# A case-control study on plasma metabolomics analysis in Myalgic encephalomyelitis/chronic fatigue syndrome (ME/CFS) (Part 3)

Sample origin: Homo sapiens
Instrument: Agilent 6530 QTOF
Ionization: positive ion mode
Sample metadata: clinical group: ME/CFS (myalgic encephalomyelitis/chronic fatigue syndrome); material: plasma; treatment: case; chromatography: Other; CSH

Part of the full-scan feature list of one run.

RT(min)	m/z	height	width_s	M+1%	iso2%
2.88	444.381	3.8e3	2	-	-
2.88	537.150	3.6e3	4	-	-
2.88	136.069	2.8e3	3	-	-
2.88	440.220	2.3e3	4	-	-
2.89	230.139	6.4e3	26	-	-
2.89	270.243	5.8e3	4	-	-
2.89	218.121	2.5e3	8	-	-
2.89	162.116	2.2e3	5	-	-
2.90	924.015	3.1e3	32	-	-
2.90	242.224	2.5e3	8	-	-
2.90	200.077	4.9e3	4	-	-
2.91	253.239	9.0e3	17	-	-
2.91	426.200	4.1e3	11	-	-
2.91	219.204	2.8e3	16	-	-
2.92	432.398	2.5e3	3	-	-
2.93	387.281	3.2e3	2	-	-
2.94	367.272	8.6e3	12	-	-
2.94	533.903	4.2e3	14	46	-
2.94	128.105	3.0e3	11	-	-
2.94	368.282	2.8e3	2	-	-
2.95	283.262	3.7e3	7	-	-
2.95	276.197	3.6e3	5	-	-
2.95	301.288	2.7e3	10	-	-
2.96	574.430	9.6e3	2	48	-
2.96	560.408	9.4e3	2	-	-
2.96	441.321	8.4e3	2	-	-
2.96	381.298	4.9e3	2	-	-
2.96	569.380	4.8e3	2	-	-
2.96	383.310	2.4e3	3	-	-
2.97	267.254	4.6e3	14	-	-
2.97	545.930	4.1e3	50	-	-
2.97	206.089	2.6e3	2	-	-
2.98	872.625	2.9e3	2	-	-
2.98	246.237	2.3e3	4	-	-
2.99	828.604	3.1e3	3	-	-
2.99	146.154	2.7e3	10	-	-
3.00	214.090	2.7e3	8	-	-
3.00	454.360	2.5e3	3	-	-
3.00	408.309	7.3e3	4	-	-
3.00	459.413	5.6e3	2	-	-
3.00	445.388	5.5e3	2	-	-
3.00	784.566	4.3e3	4	-	-
3.00	208.165	3.8e3	2	-	-
3.00	310.307	3.5e3	4	-	-
3.00	136.067	3.1e3	5	-	-
3.01	686.529	2.4e3	3	-	-
3.02	447.422	7.1e3	5	-	-
3.02	484.263	6.1e3	2	-	-
3.02	444.383	5.6e3	3	-	-
3.02	433.404	5.2e3	3	-	-
3.02	272.262	4.0e3	5	-	-
3.02	130.101	3.9e3	4	-	-
3.02	162.119	3.6e3	2	-	-
3.02	524.882	3.6e3	11	-	-
3.02	642.509	3.2e3	2	-	-
3.02	483.252	3.2e3	2	-	-
3.02	536.910	2.7e3	5	-	-
3.02	218.127	2.5e3	7	-	-
3.02	778.042	2.5e3	2	-	-
3.02	702.586	2.2e3	3	-	-
3.03	755.532	5.8e3	2	-	-
3.03	539.903	2.2e3	5	-	-
3.04	390.349	7.1e3	3	-	-
3.04	733.516	6.7e3	2	86	-
3.04	719.559	6.5e3	2	-	-
3.04	775.161	5.8e3	2	-	-
3.04	352.248	4.6e3	7	-	-
3.04	592.951	4.3e3	14	-	-
3.04	237.172	3.1e3	3	-	-
3.04	573.926	3.1e3	4	-	-
3.04	414.242	2.7e3	3	-	-
3.04	703.578	2.4e3	4	-	-
3.04	702.575	2.4e3	5	-	-
3.05	712.005	9.3e3	2	-	-
3.05	418.385	8.0e3	5	23	-
3.05	404.371	7.7e3	5	-	-
3.05	275.276	6.7e3	55	-	-
3.05	178.122	5.5e3	7	-	-
3.05	544.924	4.7e3	4	-	-
3.05	521.895	2.9e3	5	-	-
3.05	281.166	2.5e3	6	-	-
3.05	530.902	2.4e3	5	-	-
3.05	140.074	2.4e3	6	-	-
3.05	290.269	2.2e3	8	-	-
3.05	168.120	2.2e3	6	-	-
3.05	123.087	2.2e3	4	-	-
3.05	133.141	4.8e3	24	-	-
3.05	554.460	4.7e3	2	-	-
3.05	138.906	2.3e3	24	-	-
3.06	533.280	5.8e3	2	-	-
3.06	230.139	5.2e3	47	-	-
3.06	695.150	2.8e3	2	-	-
3.07	355.283	4.5e3	2	-	-
3.07	166.104	3.9e3	2	-	-
3.07	146.155	3.6e3	4	-	-
3.07	511.437	2.6e3	3	-	-
3.07	276.200	2.5e3	2	-	-
3.07	474.415	2.2e3	3	-	-
3.08	240.226	5.8e3	7	-	-
3.09	587.944	2.6e3	7	-	-
3.10	228.206	5.4e3	4	-	-
3.10	466.407	4.7e3	3	39	-
3.10	1185.840	3.4e3	2	30	-
3.10	348.314	2.7e3	2	-	-
3.10	359.315	8.4e3	3	-	-
3.10	1140.815	5.6e3	2	84	-
3.10	422.380	3.9e3	3	-	-
3.10	450.352	2.3e3	2	-	-
3.10	140.903	2.2e3	8	-	-
3.11	1096.791	6.0e3	4	70	-
3.13	1052.765	7.2e3	2	72	-
3.13	513.889	6.2e3	2	47	-
3.13	330.334	2.5e3	9	-	-
3.14	371.315	9.2e3	4	-	-
3.14	265.252	3.8e3	4	-	-
3.14	136.071	2.9e3	6	-	-
3.14	411.340	2.2e3	7	-	-
3.14	393.292	9.1e3	4	-	-
3.14	491.373	7.8e3	2	62	-
3.14	533.905	5.8e3	28	-	-
3.14	270.021	5.4e3	4	-	-
3.14	258.099	5.3e3	50	-	-
3.14	537.210	3.4e3	2	-	-
3.14	390.285	2.9e3	7	-	-
3.14	379.236	2.6e3	5	-	-
3.15	479.251	9.2e3	3	-	-
3.15	631.930	7.3e3	2	-	-
3.15	614.906	6.5e3	3	44	-
3.15	308.205	4.2e3	4	-	-
3.15	151.098	3.5e3	5	-	-
3.15	261.145	3.1e3	9	-	-
3.15	733.114	2.1e3	2	-	-
3.16	819.597	8.1e3	3	55	-
3.16	469.361	5.0e3	3	70	-
3.16	228.104	4.2e3	22	-	-
3.16	518.889	3.7e3	9	68	-
3.16	590.870	3.6e3	2	-	-
3.16	272.263	3.5e3	6	-	-
3.16	162.121	3.0e3	3	-	-
3.16	372.321	3.0e3	3	-	-
3.16	617.920	2.7e3	3	-	-
3.16	600.889	2.5e3	2	-	-
3.16	842.631	2.4e3	3	-	-
3.16	167.032	2.2e3	3	-	-
3.17	350.258	8.0e3	3	-	-
3.17	150.026	4.1e3	2	-	-
3.17	560.949	3.3e3	42	-	-
3.17	614.405	2.5e3	3	-	-
3.17	534.903	2.4e3	15	-	-
3.18	165.112	5.9e3	13	-	-
3.18	464.373	5.5e3	4	-	-
3.18	206.090	3.7e3	3	-	-
3.19	409.187	6.1e3	6	-	-
3.19	240.227	5.7e3	2	-	-
3.19	178.120	5.2e3	5	-	-
3.19	197.176	4.5e3	21	-	-
3.19	544.920	3.9e3	42	-	-
3.20	521.891	2.8e3	11	-	-
3.22	436.336	4.2e3	6	-	-
3.22	237.171	3.1e3	3	-	-
3.22	338.237	2.6e3	2	-	-
3.22	139.064	2.2e3	5	-	-
3.23	354.347	6.8e3	2	-	-
3.23	548.925	6.6e3	30	-	-
3.23	520.885	6.4e3	3	-	-
3.23	352.248	4.8e3	8	-	-
3.23	228.107	4.6e3	3	-	-
3.23	411.336	3.5e3	6	-	-
3.23	351.282	3.0e3	4	-	-
3.23	508.863	2.4e3	13	-	-
3.23	803.547	2.2e3	5	-	-
3.24	305.243	9.5e3	2	-	-
3.24	523.881	8.1e3	13	39	-
3.24	409.183	7.0e3	6	36	30
3.24	331.283	6.8e3	3	-	-
3.24	250.986	4.6e3	4	-	-
3.24	759.131	4.4e3	2	-	-
3.24	496.287	4.2e3	4	-	-
3.24	614.904	3.9e3	2	-	-
3.24	362.331	3.5e3	3	-	-
3.24	144.984	3.3e3	6	-	-
3.24	396.455	3.2e3	3	-	-
3.24	218.125	2.6e3	4	-	-
3.24	449.328	2.6e3	8	-	-
3.24	548.429	2.5e3	3	-	-
3.24	402.353	2.4e3	7	-	-
3.24	161.074	2.3e3	9	-	-
3.24	217.107	2.3e3	2	-	-
3.24	489.311	9.3e3	2	-	-
3.24	371.315	8.8e3	4	-	-
3.24	480.396	6.9e3	7	-	-
3.24	458.409	6.1e3	2	-	-
3.24	590.433	5.1e3	2	-	-
3.24	151.097	3.6e3	3	-	-
3.24	465.383	3.5e3	12	-	-
3.24	592.950	3.0e3	20	-	-
3.24	587.939	2.3e3	15	-	-
3.24	403.353	2.3e3	4	-	-
3.24	502.820	2.2e3	12	-	-
3.24	747.529	2.2e3	5	-	-
3.25	612.503	7.7e3	3	-	-
3.25	302.146	3.7e3	9	-	-
3.25	276.199	2.5e3	4	-	-
3.25	681.994	2.5e3	2	-	-
3.25	246.241	2.4e3	29	-	-
3.26	659.481	4.5e3	5	-	-
3.26	206.089	3.3e3	11	-	-
3.26	703.505	2.8e3	5	-	-
3.26	533.368	2.2e3	3	-	-
3.27	568.475	6.1e3	3	43	-
3.27	566.944	5.7e3	89	-	-
3.27	377.346	3.7e3	5	-	-
3.27	214.089	3.5e3	12	-	-
3.27	383.319	3.3e3	5	-	-
3.27	568.385	2.7e3	4	-	-
3.28	445.365	4.6e3	4	-	-
3.28	460.433	4.3e3	3	-	-
3.29	205.188	3.6e3	14	-	-
3.29	338.093	3.5e3	14	-	-
3.29	637.971	3.2e3	3	-	-
3.29	432.396	3.0e3	4	-	-
3.29	518.890	2.8e3	9	-	-
3.29	559.948	6.5e3	69	-	-
3.29	524.449	5.9e3	2	-	-
3.29	615.453	5.0e3	3	-	-
3.29	228.105	4.1e3	3	-	-
3.29	593.444	3.3e3	9	-	-
3.29	426.204	2.3e3	3	-	-
3.30	371.101	5.2e3	3	-	-
3.30	571.426	3.0e3	5	89	-
3.30	577.447	2.5e3	3	96	-
3.31	480.411	8.2e3	2	-	-
3.31	336.325	7.9e3	3	-	-
3.31	258.099	4.5e3	13	-	-
3.31	166.101	4.1e3	8	-	-
3.31	546.402	2.4e3	2	-	-
3.32	255.234	5.5e3	32	-	-
3.32	835.583	3.2e3	3	-	-
3.32	414.270	3.2e3	2	-	-
3.33	494.410	2.9e3	9	-	-
3.34	813.572	5.0e3	2	97	-
3.34	533.716	3.8e3	1	80	-
3.34	791.557	6.7e3	2	79	-
3.35	219.207	2.4e3	7	-	-
3.36	240.228	7.2e3	8	-	-
3.36	123.083	2.2e3	10	-	-
3.37	562.950	8.4e3	110	-	-
3.37	153.135	3.6e3	17	-	-
3.37	151.097	3.4e3	3	-	-
3.37	401.341	2.5e3	4	-	-
3.37	485.498	2.2e3	3	-	-
3.38	350.302	6.6e3	6	-	-
3.38	242.122	4.9e3	30	-	-
3.38	606.973	4.9e3	16	-	-
3.38	606.466	3.5e3	5	-	-
3.38	239.148	3.3e3	14	-	-
3.38	1388.978	2.7e3	2	69	-
3.38	1432.993	2.5e3	2	-	-
3.39	338.339	6.4e3	4	-	-
3.39	178.121	4.9e3	17	-	-
3.40	1344.947	4.1e3	2	-	-
3.40	254.819	2.2e3	10	-	-
3.40	301.285	2.2e3	12	-	-
3.41	1300.923	6.3e3	2	51	-
3.41	567.418	5.5e3	3	-	-
3.41	166.100	4.1e3	7	-	-
3.42	1256.898	7.4e3	3	-	-
3.42	508.863	2.6e3	8	-	-
3.42	521.886	2.5e3	5	-	-
3.43	195.124	5.1e3	3	-	-
3.43	138.906	2.7e3	44	-	-
3.43	151.094	2.6e3	4	-	-
3.43	1258.901	2.2e3	2	-	-
3.44	261.146	8.2e3	3	-	-
3.44	125.101	7.8e3	3	-	-
3.44	691.417	6.2e3	5	59	-
3.44	429.238	3.9e3	3	-	-
3.44	228.105	3.9e3	4	-	-
3.44	466.386	2.7e3	5	-	-
3.44	167.034	7.1e3	3	-	-
3.44	302.145	3.9e3	10	-	-
3.44	635.490	3.7e3	3	68	-
3.44	449.338	3.0e3	3	-	-
3.45	272.260	3.5e3	3	-	-
3.45	750.576	2.4e3	4	-	-
3.46	481.274	9.0e3	3	-	-
3.47	458.420	6.8e3	2	-	-
3.47	228.109	4.1e3	7	-	-
3.47	472.433	2.7e3	3	-	-
3.47	256.821	2.4e3	6	-	-
3.47	383.339	2.3e3	3	-	-
3.48	228.207	6.7e3	29	-	-
3.48	439.457	3.5e3	6	48	-
3.48	254.241	2.4e3	13	-	-
3.49	614.408	2.4e3	4	-	-
3.49	165.117	3.5e3	4	-	-
3.49	283.259	3.3e3	8	-	-
3.49	518.884	2.3e3	8	-	-
3.50	240.227	6.6e3	25	-	-
3.51	214.087	3.0e3	2	-	-
3.51	664.517	2.8e3	4	-	-
3.52	636.460	8.8e3	4	-	-
3.52	373.328	3.5e3	3	-	-
3.53	390.351	3.7e3	4	-	-
3.53	242.225	2.5e3	4	-	-
3.53	144.981	2.4e3	20	-	-
3.54	323.195	3.1e3	12	-	-
3.54	665.004	2.4e3	5	-	-
3.54	197.177	5.1e3	8	-	-
3.54	496.480	4.7e3	3	-	-
3.55	461.364	6.0e3	2	-	-
3.55	350.300	4.4e3	5	-	-
3.55	606.978	3.5e3	6	-	-
3.55	440.216	2.9e3	16	-	-
3.56	411.344	2.7e3	5	-	-
3.57	593.946	2.4e3	5	-	-
3.58	364.355	8.8e3	3	26	-
3.58	451.458	4.8e3	3	-	-
3.58	338.091	4.6e3	10	-	-
3.58	533.910	3.7e3	6	-	-
3.58	414.278	2.4e3	6	-	-
3.58	693.527	3.1e3	4	-	-
3.58	465.380	2.8e3	12	-	-
3.58	269.247	2.3e3	5	-	-
3.59	494.406	2.5e3	2	-	-
3.59	390.285	2.3e3	9	-	-
3.61	568.425	5.2e3	2	43	-
3.61	214.092	2.7e3	6	-	-
3.61	425.458	2.3e3	3	-	-
3.62	261.145	2.4e3	7	-	-
3.62	276.192	2.3e3	3	-	-
3.63	566.431	2.7e3	3	-	-
3.63	426.200	4.0e3	13	-	-
3.63	239.150	3.1e3	6	-	-
3.63	399.426	2.8e3	3	-	-
3.63	219.205	2.6e3	5	-	-
3.64	214.194	5.9e3	4	-	-
3.64	453.227	5.4e3	24	-	-
3.64	450.352	3.9e3	3	-	-
3.64	545.933	3.2e3	3	-	-
3.64	723.055	3.0e3	4	-	-
3.65	436.333	4.9e3	7	26	-
3.65	494.414	2.5e3	4	-	-
3.66	545.930	3.9e3	30	-	-
3.66	536.915	3.3e3	5	-	-
3.67	178.122	4.0e3	6	-	-
3.67	206.097	3.9e3	5	-	-
3.67	614.408	3.1e3	7	76	-
3.67	199.171	2.2e3	3	-	-
3.67	388.255	2.2e3	3	-	-
3.68	380.278	9.2e3	13	-	-
3.68	411.428	8.3e3	6	-	-
3.68	592.951	3.5e3	13	-	-
3.68	381.289	3.4e3	14	-	-
3.68	398.408	3.2e3	3	-	-
3.68	858.215	3.0e3	2	-	-
3.68	281.167	2.6e3	6	-	-
3.68	396.393	7.5e3	2	-	-
3.68	523.882	5.4e3	17	35	-
3.68	162.115	3.5e3	7	-	-
3.68	441.294	3.2e3	3	-	-
3.68	521.890	2.5e3	4	-	-
3.68	761.147	2.5e3	3	-	-
3.68	168.116	2.2e3	4	-	-
3.68	764.580	2.1e3	6	54	-
3.69	397.410	9.5e3	5	-	-
3.69	750.594	7.5e3	3	58	-
3.69	393.291	4.9e3	11	-	-
3.69	1098.475	4.6e3	3	83	34
3.69	258.099	3.8e3	19	-	-
3.69	270.021	3.5e3	3	-	-
3.69	707.204	3.4e3	3	-	-
3.69	884.248	3.1e3	6	69	-
3.69	140.072	3.0e3	4	-	-
3.70	606.972	3.6e3	12	53	-
3.70	412.430	2.8e3	4	-	-
3.70	870.236	2.8e3	4	-	-
3.70	494.407	2.8e3	6	-	-
3.71	166.099	3.8e3	22	-	-
3.71	239.153	2.6e3	4	-	-
3.71	871.239	2.6e3	4	-	-
3.71	276.200	2.4e3	6	-	-
3.71	150.026	2.3e3	6	-	-
3.72	138.126	4.2e3	59	-	-
3.72	302.143	3.9e3	5	-	-
3.72	752.069	3.5e3	4	-	-
3.72	136.066	2.6e3	4	-	-
3.73	559.218	7.3e3	4	37	78
3.73	466.110	4.7e3	3	-	-
3.73	673.525	3.8e3	4	-	-
3.73	560.949	3.1e3	19	-	-
3.73	436.340	2.7e3	3	-	-
3.73	254.824	2.2e3	11	-	-
3.73	308.044	2.2e3	3	-	-
3.74	269.242	2.5e3	4	-	-
3.74	167.146	2.2e3	4	-	-
3.75	376.337	2.9e3	4	-	-
3.76	135.083	6.9e3	95	-	-
3.76	521.438	3.2e3	5	-	-
3.76	151.094	2.4e3	5	-	-
